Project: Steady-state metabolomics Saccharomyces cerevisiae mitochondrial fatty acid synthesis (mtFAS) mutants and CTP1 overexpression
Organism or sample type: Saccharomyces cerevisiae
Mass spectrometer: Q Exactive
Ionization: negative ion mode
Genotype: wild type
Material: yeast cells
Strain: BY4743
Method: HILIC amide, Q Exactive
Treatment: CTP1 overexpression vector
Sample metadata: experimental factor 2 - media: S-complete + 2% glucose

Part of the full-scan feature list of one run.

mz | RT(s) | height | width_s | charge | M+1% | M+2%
612.315 | 362 | 1.1e7 | 2 | 1 | 28 | -
109.041 | 363 | 1.2e7 | 1 | - | - | -
91.030 | 363 | 9.7e6 | 1 | - | - | -
132.057 | 363 | 9.0e6 | 1 | - | - | -
130.041 | 363 | 8.6e6 | 1 | 1 | 8 | 3
120.057 | 363 | 7.2e6 | 1 | - | - | -
128.036 | 363 | 6.3e6 | 6 | - | - | -
134.036 | 363 | 5.9e6 | 1 | - | - | -
148.052 | 363 | 5.4e6 | 1 | - | - | -
105.046 | 363 | 5.2e6 | 1 | - | - | -
145.052 | 363 | 5.1e6 | 1 | - | - | -
157.052 | 363 | 4.8e6 | 1 | - | - | -
118.041 | 363 | 4.8e6 | 1 | - | - | -
131.037 | 363 | 4.8e6 | 1 | - | - | -
122.025 | 363 | 4.7e6 | 1 | 1 | 8 | -
171.068 | 363 | 4.7e6 | 1 | - | - | -
122.036 | 363 | 4.6e6 | 1 | - | - | -
107.037 | 363 | 4.4e6 | 1 | - | - | -
136.052 | 363 | 3.7e6 | 1 | - | - | -
159.068 | 363 | 3.5e6 | 1 | - | - | -
116.026 | 363 | 3.5e6 | 1 | - | - | -
116.929 | 363 | 3.3e6 | 1 | - | - | -
121.052 | 363 | 3.2e6 | 1 | - | - | -
121.041 | 363 | 3.2e6 | 1 | - | - | -
144.057 | 363 | 3.2e6 | 1 | - | - | -
163.063 | 363 | 3.1e6 | 1 | - | - | -
571.289 | 364 | 1.7e7 | 2 | 1 | 28 | -
569.274 | 364 | 9.2e6 | 2 | - | - | -
494.253 | 364 | 8.4e6 | 1 | 1 | 24 | -
217.003 | 364 | 4.9e6 | 4 | - | - | -
612.316 | 364 | 4.7e6 | 2 | - | - | -
201.026 | 364 | 3.8e6 | 2 | 1 | 13 | 14
496.269 | 364 | 3.4e6 | 1 | - | - | -
128.036 | 365 | 5.5e6 | 2 | - | - | -
571.289 | 366 | 1.3e7 | 1 | 1 | 28 | -
569.273 | 366 | 7.8e6 | 1 | - | - | -
494.252 | 366 | 4.0e6 | 1 | - | - | -
543.258 | 366 | 3.6e6 | 1 | 1 | 26 | -
96.960 | 366 | 3.9e6 | 2 | - | - | -
122.025 | 367 | 5.6e6 | 1 | - | - | -
133.051 | 367 | 5.3e6 | 1 | - | - | -
83.025 | 367 | 3.3e6 | 1 | - | - | -
109.041 | 367 | 6.7e6 | 2 | - | - | -
83.025 | 367 | 5.2e6 | 1 | - | - | -
98.025 | 367 | 3.3e6 | 2 | 1 | 4 | -
122.036 | 367 | 3.2e6 | 2 | - | - | -
571.289 | 367 | 3.2e6 | 1 | - | - | -
134.895 | 369 | 1.3e7 | 2 | - | - | -
136.892 | 369 | 3.7e6 | 2 | - | - | -
134.895 | 372 | 6.9e6 | 2 | - | - | -
128.036 | 373 | 6.3e6 | 15 | - | - | -
106.041 | 373 | 5.3e6 | 1 | - | - | -
85.004 | 373 | 3.7e6 | 3 | 1 | 3 | 16
348.983 | 375 | 3.5e6 | 4 | 1 | 13 | 8
133.051 | 375 | 4.0e6 | 3 | - | - | -
134.047 | 375 | 3.9e6 | 22 | - | - | -
333.009 | 375 | 1.1e7 | 4 | 1 | 11 | 2
210.945 | 375 | 9.6e6 | 4 | 1 | 3 | 3
106.041 | 378 | 8.5e6 | 1 | 1 | 5 | -
109.041 | 378 | 3.4e6 | 1 | 1 | 6 | -
333.009 | 379 | 9.8e6 | 2 | - | - | -
134.895 | 379 | 1.0e7 | 2 | - | - | -
89.025 | 379 | 3.6e6 | 3 | - | - | -
136.892 | 379 | 3.2e6 | 2 | - | - | -
106.041 | 380 | 6.4e6 | 1 | 1 | 6 | -
89.025 | 383 | 5.2e6 | 3 | 1 | 3 | -
134.895 | 384 | 1.1e7 | 5 | 1 | 1 | 29
106.041 | 385 | 1.2e7 | 1 | 1 | 5 | -
133.051 | 386 | 5.0e6 | 2 | - | - | -
106.041 | 387 | 4.2e6 | 2 | - | - | -
134.895 | 388 | 1.0e7 | 2 | - | - | -
111.020 | 388 | 8.7e6 | 3 | - | - | -
116.929 | 388 | 4.8e6 | 4 | - | - | -
133.051 | 388 | 4.5e6 | 3 | 1 | 6 | -
106.041 | 389 | 1.5e7 | 1 | 1 | 5 | -
128.036 | 389 | 5.5e6 | 8 | - | - | -
109.041 | 389 | 4.7e6 | 1 | 1 | 6 | -
201.026 | 392 | 1.0e7 | 7 | 1 | 2 | 2
217.003 | 393 | 8.1e6 | 3 | - | - | -
106.041 | 393 | 5.1e6 | 1 | - | - | -
111.020 | 394 | 5.5e6 | 2 | - | - | -
106.041 | 395 | 4.3e6 | 1 | 1 | 6 | -
144.103 | 395 | 3.7e6 | 5 | - | - | -
385.178 | 396 | 4.6e6 | 1 | 1 | 18 | -
183.078 | 398 | 5.8e6 | 5 | - | - | -
215.082 | 398 | 4.2e6 | 7 | 1 | 12 | -
201.026 | 398 | 9.2e6 | 9 | 1 | 2 | -
217.003 | 398 | 6.6e6 | 9 | - | - | -
106.041 | 398 | 3.8e6 | 1 | - | - | -
88.040 | 399 | 6.9e6 | 4 | - | - | -
318.028 | 400 | 7.3e6 | 4 | 1 | 13 | 2
106.041 | 401 | 3.2e6 | 1 | - | - | -
106.041 | 402 | 3.5e6 | 1 | - | - | -
109.041 | 404 | 3.9e6 | 2 | - | - | -
172.062 | 405 | 9.1e6 | 4 | 1 | 9 | -
116.051 | 405 | 3.7e6 | 1 | - | - | -
74.025 | 406 | 4.7e6 | 2 | - | - | -
160.062 | 406 | 1.8e7 | 3 | 1 | 7 | -
116.051 | 406 | 5.5e6 | 1 | - | - | -
74.025 | 406 | 5.7e6 | 1 | - | - | -
